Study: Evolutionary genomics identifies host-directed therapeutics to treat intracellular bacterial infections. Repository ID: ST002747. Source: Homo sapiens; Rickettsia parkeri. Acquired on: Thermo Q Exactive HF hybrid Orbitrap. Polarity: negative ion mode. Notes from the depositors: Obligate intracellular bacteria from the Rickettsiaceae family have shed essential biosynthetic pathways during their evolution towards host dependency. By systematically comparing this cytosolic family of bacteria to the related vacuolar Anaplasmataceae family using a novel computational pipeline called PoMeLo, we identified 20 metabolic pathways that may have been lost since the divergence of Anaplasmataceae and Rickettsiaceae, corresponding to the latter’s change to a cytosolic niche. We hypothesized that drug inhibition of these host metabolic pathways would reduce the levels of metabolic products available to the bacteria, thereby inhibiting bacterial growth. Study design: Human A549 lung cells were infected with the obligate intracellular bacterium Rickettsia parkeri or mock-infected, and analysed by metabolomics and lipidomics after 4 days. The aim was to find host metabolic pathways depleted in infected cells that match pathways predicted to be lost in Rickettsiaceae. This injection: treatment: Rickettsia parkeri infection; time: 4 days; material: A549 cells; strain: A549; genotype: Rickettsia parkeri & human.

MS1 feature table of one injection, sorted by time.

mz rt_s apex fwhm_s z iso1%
104.0208 189 1.1e6 2 - -
174.9642 189 1.1e5 32 - -
319.9534 189 9.7e4 16 - -
102.9568 190 1.6e5 22 - -
140.9861 190 1.5e5 5 - -
173.9261 191 1.3e5 34 - -
124.9817 191 1.3e5 28 - -
152.0022 191 6.9e5 14 1 5
223.8488 191 9.8e4 16 - -
140.9860 192 1.7e5 1 - -
112.9637 194 9.1e4 6 - -
94.9251 194 1.2e5 15 - -
191.0561 194 2.2e5 8 - -
205.8397 194 2.1e5 18 - -
207.8367 194 1.8e5 21 - -
153.8685 194 1.2e5 30 - -
221.8517 194 9.6e4 18 - -
180.8996 195 1.9e5 25 - -
91.0205 195 1.5e5 3 - -
99.0088 195 1.1e5 10 - -
90.9878 195 2.1e5 6 - -
143.0349 195 1.9e5 19 - -
220.1013 196 1.0e5 31 - -
129.0192 196 9.2e4 19 - -
244.0997 199 4.8e5 7 - -
188.0928 199 3.6e5 12 - -
220.1079 200 1.3e5 10 - -
243.1033 200 1.3e5 7 - -
318.0283 200 1.2e5 7 - -
299.8292 200 1.0e5 12 1 34
132.0157 200 1.7e5 4 - -
128.9595 200 1.1e5 22 - -
437.2142 201 4.3e5 7 - -
286.0909 201 2.2e5 7 - -
301.8261 201 9.4e4 15 - -
276.0620 201 3.0e5 11 1 10
380.9421 201 2.5e5 9 1 13
345.9732 201 1.2e5 8 - -
459.1962 201 9.3e4 6 - -
115.0207 202 9.4e5 2 - -
146.0821 202 1.1e5 10 - -
307.9995 202 9.1e4 11 - -
254.0801 202 1.2e6 10 1 10
281.0990 202 5.2e5 11 - -
116.0352 202 3.2e5 14 - -
378.9451 202 2.6e5 9 - -
343.9761 202 2.0e5 11 - -
303.0809 203 1.5e5 11 - -
218.1649 203 1.2e5 5 - -
332.0964 204 2.1e5 9 - -
158.0313 204 1.5e5 5 - -
133.0313 204 9.7e5 5 - -
203.0347 204 7.1e5 6 1 15
202.0381 204 5.6e5 5 - -
171.9469 204 3.7e5 6 - -
159.0276 204 3.1e5 4 - -
132.0349 204 2.1e5 7 - -
195.0488 204 1.5e5 5 - -
201.0426 204 1.1e5 6 - -
245.0601 205 8.7e5 14 1 9
177.0381 205 2.5e5 4 - -
330.1170 205 1.4e5 7 - -
317.1242 205 1.1e5 7 - -
218.1606 205 9.3e4 3 - -
132.9234 206 9.5e4 25 - -
308.1352 206 2.5e5 6 - -
315.1245 206 2.3e5 6 - -
316.1208 207 9.1e5 6 - -
173.0455 207 3.1e5 23 - -
274.0596 207 1.4e5 6 - -
231.0498 207 1.3e5 9 - -
162.0296 207 9.4e4 18 - -
341.0040 207 1.7e5 6 - -
247.0005 207 1.2e5 5 - -
188.9492 208 9.0e5 22 - -
228.0703 208 2.4e5 13 - -
237.0050 208 2.1e5 10 - -
275.0558 208 2.1e5 8 - -
125.8730 208 2.0e5 24 - -
241.9736 208 1.5e5 9 - -
307.0014 208 1.3e5 4 - -
236.0086 208 1.2e5 13 - -
100.0040 208 1.2e5 11 - -
193.0870 208 1.0e5 5 - -
223.0000 208 1.0e5 4 - -
112.9633 208 9.9e4 9 - -
135.0270 208 7.9e5 18 - -
215.8862 208 5.6e5 23 - -
160.0299 208 5.0e5 14 - -
239.0035 208 3.1e5 18 - -
232.0479 208 2.5e5 23 - -
180.9173 208 1.6e5 16 - -
283.0299 208 1.3e5 14 - -
289.0114 208 1.1e5 9 - -
278.9808 208 4.3e5 17 - -
233.0446 208 4.1e5 13 - -
99.9258 208 4.0e5 26 - -
179.0342 208 2.4e5 7 - -
205.0524 208 1.7e5 14 - -
305.0233 208 1.3e5 16 - -
